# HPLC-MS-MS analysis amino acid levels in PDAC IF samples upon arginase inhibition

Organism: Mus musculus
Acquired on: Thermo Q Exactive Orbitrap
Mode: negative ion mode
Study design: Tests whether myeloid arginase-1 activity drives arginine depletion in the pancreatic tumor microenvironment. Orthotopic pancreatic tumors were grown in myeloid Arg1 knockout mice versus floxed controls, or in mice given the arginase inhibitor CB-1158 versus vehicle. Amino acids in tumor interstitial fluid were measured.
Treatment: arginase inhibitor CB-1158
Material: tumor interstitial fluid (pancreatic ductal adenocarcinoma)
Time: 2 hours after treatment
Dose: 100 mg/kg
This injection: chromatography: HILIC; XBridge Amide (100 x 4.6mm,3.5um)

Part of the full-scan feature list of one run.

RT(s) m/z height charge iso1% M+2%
228 257.1436 1.6e5 - - -
228 248.9737 1.6e5 - - -
228 309.2708 1.6e5 - - -
228 66.7086 1.3e5 - - -
228 70.0609 1.0e5 - - -
228 235.1377 9.4e4 - - -
229 236.0962 3.3e5 - - -
229 275.2015 2.8e5 - - -
229 91.0302 2.6e5 - - -
229 108.9019 2.6e5 - - -
229 239.1291 2.3e5 - - -
229 156.9124 1.4e5 - - -
231 255.1856 2.8e5 - - -
231 255.2835 2.5e5 - - -
231 279.2908 2.0e5 - - -
231 60.0179 2.0e5 - - -
231 361.2237 1.7e5 - - -
231 202.0181 1.6e5 - - -
231 173.0039 1.3e5 - - -
231 60.0199 9.6e4 - - -
231 62.0213 8.4e4 - - -
232 339.2548 5.9e5 - - -
232 379.2058 3.4e5 - - -
232 239.2016 3.4e5 - - -
232 383.2367 2.8e5 - - -
232 307.2041 2.8e5 - - -
232 313.2386 2.6e5 - - -
232 269.0458 2.6e5 - - -
232 286.2023 1.9e5 - - -
232 338.2394 1.5e5 - - -
232 285.1711 1.4e5 - - -
232 316.2139 1.4e5 - - -
232 363.1819 1.2e5 - - -
232 342.2474 1.1e5 - - -
234 162.0562 7.2e5 - - -
234 345.2436 7.2e5 1 31 -
234 323.2590 5.7e5 - - -
234 138.0197 2.9e5 - - -
234 333.2207 2.4e5 - - -
234 407.0072 2.4e5 - - -
